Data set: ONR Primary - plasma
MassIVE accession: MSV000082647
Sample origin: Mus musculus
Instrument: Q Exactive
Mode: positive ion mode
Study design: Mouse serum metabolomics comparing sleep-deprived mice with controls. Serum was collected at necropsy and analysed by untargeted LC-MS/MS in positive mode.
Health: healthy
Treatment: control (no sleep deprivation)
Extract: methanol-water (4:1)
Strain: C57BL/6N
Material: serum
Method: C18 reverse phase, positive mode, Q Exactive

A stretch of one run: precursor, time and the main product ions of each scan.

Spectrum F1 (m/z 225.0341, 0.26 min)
large (> 20 %):
80.948, 96.922, 98.919, 104.992, 116.992, 137.069, 167.031
small (≤ 20 %):
58.066, 62.982, 82.945, 107.967, 110.069, 115.037, 125.021, 135.003, 136.037, 138.052, 140.144, 165.014, 180.074, 184.093, 207.122

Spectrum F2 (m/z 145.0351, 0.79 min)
large (> 20 %):
84.960, 121.966, 122.019
small (≤ 20 %):
56.965, 62.929, 78.997, 85.963, 97.008, 102.970, 103.955, 104.009, 120.024, 125.986, 135.982, 136.035, 145.035

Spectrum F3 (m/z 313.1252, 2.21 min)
large (> 20 %):
313.125
small (≤ 20 %):
69.001, 84.960, 115.964, 117.055, 174.899, 192.910, 248.901, 266.911, 286.162

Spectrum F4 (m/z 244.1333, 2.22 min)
large (> 20 %):
244.133
small (≤ 20 %):
74.060, 102.092

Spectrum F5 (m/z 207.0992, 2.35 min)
large (> 20 %):
84.960, 125.986, 143.997
small (≤ 20 %):
102.970, 120.981, 149.060, 167.013, 184.969, 190.032, 207.099

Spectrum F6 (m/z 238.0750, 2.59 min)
large (> 20 %):
206.117, 215.059, 233.069
small (≤ 20 %):
56.965, 59.050, 154.931, 172.942, 178.122, 197.048, 214.915, 215.010, 216.063, 238.075

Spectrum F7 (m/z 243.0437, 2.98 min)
large (> 20 %):
179.001, 197.012, 215.022
small (≤ 20 %):
56.965, 105.033, 160.990, 202.017, 220.028, 220.992, 238.038, 243.044

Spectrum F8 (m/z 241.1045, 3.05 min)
large (> 20 %):
241.104
small (≤ 20 %):
55.055, 76.928, 81.070, 95.086, 121.101, 126.851, 145.100, 163.113, 181.047, 191.106, 223.133

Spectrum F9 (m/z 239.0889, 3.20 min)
large (> 20 %):
239.089
small (≤ 20 %):
56.965, 71.050, 76.877, 81.070, 84.960, 85.065, 89.060, 93.070, 95.086, 97.064, 99.044, 115.958, 119.086, 135.116, 193.122, 215.012, 215.915

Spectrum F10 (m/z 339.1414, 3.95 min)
large (> 20 %):
320.222, 339.140
small (≤ 20 %):
229.020, 321.224

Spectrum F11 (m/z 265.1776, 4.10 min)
large (> 20 %):
265.177
small (≤ 20 %):
52.929, 71.988, 76.016, 81.070, 95.085, 229.157, 243.090, 245.066, 247.169, 257.230

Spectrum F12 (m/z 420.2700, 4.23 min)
large (> 20 %):
274.216, 420.274
small (≤ 20 %):
133.061, 149.965, 151.953, 219.924, 246.221, 275.219, 279.915, 367.904

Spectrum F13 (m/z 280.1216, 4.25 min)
large (> 20 %):
257.106, 275.117, 280.122
small (≤ 20 %):
81.070, 84.960, 97.101, 107.085, 109.101, 133.101, 151.112, 239.095, 258.107, 259.799

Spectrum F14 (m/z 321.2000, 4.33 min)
large (> 20 %):
321.204
small (≤ 20 %):
167.189, 257.069, 257.105, 275.114, 284.042, 304.227

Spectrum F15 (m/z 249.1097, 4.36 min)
large (> 20 %):
84.960, 207.136, 249.110
small (≤ 20 %):
81.070, 95.085, 112.034, 123.080, 125.986, 143.997, 167.013, 203.939, 208.139

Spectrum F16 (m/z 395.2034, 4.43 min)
large (> 20 %):
376.248, 377.252, 395.205
small (≤ 20 %):
63.003, 76.002, 82.977, 87.968, 344.224, 345.227

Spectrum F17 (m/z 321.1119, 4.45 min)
large (> 20 %):
182.996, 201.007, 257.070, 275.080, 280.085
small (≤ 20 %):
219.018, 224.024, 239.060, 253.280, 257.107, 258.072, 271.086, 275.112, 276.083, 281.089, 298.096, 304.195, 304.227, 310.999

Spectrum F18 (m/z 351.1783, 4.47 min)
large (> 20 %):
351.177
small (≤ 20 %):
67.049, 157.016, 288.052, 306.714

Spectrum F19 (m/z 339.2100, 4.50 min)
large (> 20 %):
339.214
small (≤ 20 %):
95.085

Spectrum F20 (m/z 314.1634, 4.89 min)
large (> 20 %):
84.960, 273.137, 291.148, 314.163
small (≤ 20 %):
56.965, 69.070, 81.070, 83.086, 95.085, 97.101, 102.970, 125.986, 245.143, 255.127, 274.140

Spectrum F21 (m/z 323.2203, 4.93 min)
large (> 20 %):
138.022, 323.220
small (≤ 20 %):
55.953, 81.070, 84.960, 111.000, 115.958, 124.916, 199.166, 259.842

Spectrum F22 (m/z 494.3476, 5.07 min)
large (> 20 %):
330.279, 494.349
small (≤ 20 %):
54.511, 60.584, 74.351, 85.160, 93.262, 100.366, 121.295, 121.304, 141.819

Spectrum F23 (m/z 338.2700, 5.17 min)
large (> 20 %):
232.928, 338.270
small (≤ 20 %):
55.935, 57.089, 81.070, 84.960, 255.944, 286.245, 303.707, 319.231, 320.225

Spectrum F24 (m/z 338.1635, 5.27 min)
large (> 20 %):
84.960, 232.928, 250.939, 288.685, 297.138, 315.147, 333.159
small (≤ 20 %):
115.041, 122.103, 180.010, 207.019, 242.000, 250.159

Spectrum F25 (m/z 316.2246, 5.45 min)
large (> 20 %):
316.225
small (≤ 20 %):
97.101, 105.070, 105.078, 281.321

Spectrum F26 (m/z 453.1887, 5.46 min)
large (> 20 %):
453.189
small (≤ 20 %):
128.986, 287.998, 303.116, 411.180

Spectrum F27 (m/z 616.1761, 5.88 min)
large (> 20 %):
557.162, 616.176
small (≤ 20 %):
89.059, 282.284, 368.328, 494.194, 498.150, 525.177

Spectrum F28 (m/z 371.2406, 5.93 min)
large (> 20 %):
371.238
small (≤ 20 %):
67.055, 81.070, 85.029, 95.085, 109.101, 121.102, 129.174, 195.227, 364.378

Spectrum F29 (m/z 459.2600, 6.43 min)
large (> 20 %):
321.210, 339.221, 357.231, 380.248
small (≤ 20 %):
321.175, 322.213, 340.225, 358.234, 362.236, 375.241, 413.257

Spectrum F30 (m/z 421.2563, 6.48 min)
large (> 20 %):
341.266, 421.255
small (≤ 20 %):
57.931, 275.201, 416.234

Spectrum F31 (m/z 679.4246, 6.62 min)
large (> 20 %):
341.179, 359.190, 382.206
small (≤ 20 %):
89.060, 133.086, 342.183, 360.191, 377.200, 383.210, 400.215

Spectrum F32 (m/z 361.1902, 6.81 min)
large (> 20 %):
129.018, 319.224, 320.227
small (≤ 20 %):
67.055, 121.101, 185.081, 319.187, 361.192

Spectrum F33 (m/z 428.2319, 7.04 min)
large (> 20 %):
285.173, 303.184, 387.205
small (≤ 20 %):
112.991, 131.002, 149.012, 267.162, 286.177, 299.189, 304.187, 308.189, 317.200, 326.200, 341.200, 349.218, 359.211, 382.226, 388.208, 428.234

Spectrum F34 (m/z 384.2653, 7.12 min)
large (> 20 %):
348.288
small (≤ 20 %):
69.034, 69.070, 81.034, 81.070, 84.960, 91.912, 95.085, 135.117, 143.033, 335.857, 343.222, 344.225, 349.232, 349.291, 361.230, 384.262

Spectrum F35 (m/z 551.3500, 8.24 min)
large (> 20 %):
551.355
small (≤ 20 %):
57.070, 95.086, 519.559

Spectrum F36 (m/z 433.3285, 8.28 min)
large (> 20 %):
309.151, 311.167, 329.177, 347.189, 352.193, 433.328
small (≤ 20 %):
57.070, 67.054, 69.070, 81.070, 83.086, 93.070, 95.085, 283.262, 307.135, 327.162, 328.182, 350.177, 370.204, 388.191, 393.220, 415.362

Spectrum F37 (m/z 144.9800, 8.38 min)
large (> 20 %):
62.929, 103.956, 121.966
small (≤ 20 %):
131.962, 144.982

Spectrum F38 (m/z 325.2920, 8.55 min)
large (> 20 %):
75.026, 93.037, 116.053, 325.292
small (≤ 20 %):
57.070, 107.052, 116.971, 233.900, 243.884, 261.895, 284.294, 284.909

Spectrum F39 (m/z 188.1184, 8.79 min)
large (> 20 %):
123.964, 146.980
small (≤ 20 %):
64.928, 88.022, 105.954, 137.980, 148.087, 188.118

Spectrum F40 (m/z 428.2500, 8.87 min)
large (> 20 %):
121.966, 144.982
small (≤ 20 %):
62.929, 95.085, 103.955, 135.982, 162.969, 162.982, 180.992, 191.013, 194.958, 204.008, 205.029, 219.044, 233.060, 247.075, 261.091, 287.179

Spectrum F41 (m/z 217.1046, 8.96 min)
large (> 20 %):
135.926, 153.937, 217.105
small (≤ 20 %):
80.948, 94.900, 133.930, 134.071, 135.066, 148.087, 151.940, 152.939, 171.947, 174.102, 174.955, 175.085, 175.098, 175.955, 176.082, 176.094, 176.118, 176.953, 189.114

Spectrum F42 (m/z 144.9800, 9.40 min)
large (> 20 %):
62.929, 121.966
small (≤ 20 %):
103.956, 131.962, 144.982

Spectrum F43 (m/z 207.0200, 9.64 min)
large (> 20 %):
115.964, 133.975, 156.991
small (≤ 20 %):
116.972, 129.980, 165.114, 165.991, 184.001, 207.017

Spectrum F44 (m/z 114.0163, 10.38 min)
large (> 20 %):
72.081, 79.055, 83.086, 91.911, 96.081, 99.006, 99.997

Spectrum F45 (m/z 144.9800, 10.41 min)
large (> 20 %):
121.966
small (≤ 20 %):
62.929, 103.955, 131.962, 144.982

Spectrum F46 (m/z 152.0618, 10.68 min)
large (> 20 %):
88.004, 89.002, 97.010, 111.020, 112.018
small (≤ 20 %):
78.999, 79.997, 83.048, 95.012, 98.007, 100.014, 109.015, 115.964, 116.972, 117.959, 120.026, 133.975, 138.980, 139.988, 140.975

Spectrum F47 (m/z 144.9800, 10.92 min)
large (> 20 %):
62.929, 121.966
small (≤ 20 %):
103.955, 131.962, 144.982

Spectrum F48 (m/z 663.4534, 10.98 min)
large (> 20 %):
57.070, 327.076, 383.140, 439.202, 495.266, 551.327, 607.393
small (≤ 20 %):
59.050, 87.044, 189.005, 204.257, 305.101, 496.274, 612.871

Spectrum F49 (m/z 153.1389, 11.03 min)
large (> 20 %):
88.004, 89.002, 98.007, 109.015, 111.020, 112.018
small (≤ 20 %):
79.997, 83.048, 90.001, 97.010, 100.015, 101.011, 110.013, 113.016, 115.964, 116.972, 117.959, 118.967, 132.031, 135.970, 140.975, 153.139

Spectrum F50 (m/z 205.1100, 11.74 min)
large (> 20 %):
113.964, 131.974, 154.990
small (≤ 20 %):
72.937, 90.948, 122.071, 123.055, 127.979, 162.103, 163.086, 163.098, 164.082, 164.094, 177.114, 187.099, 188.081, 205.109
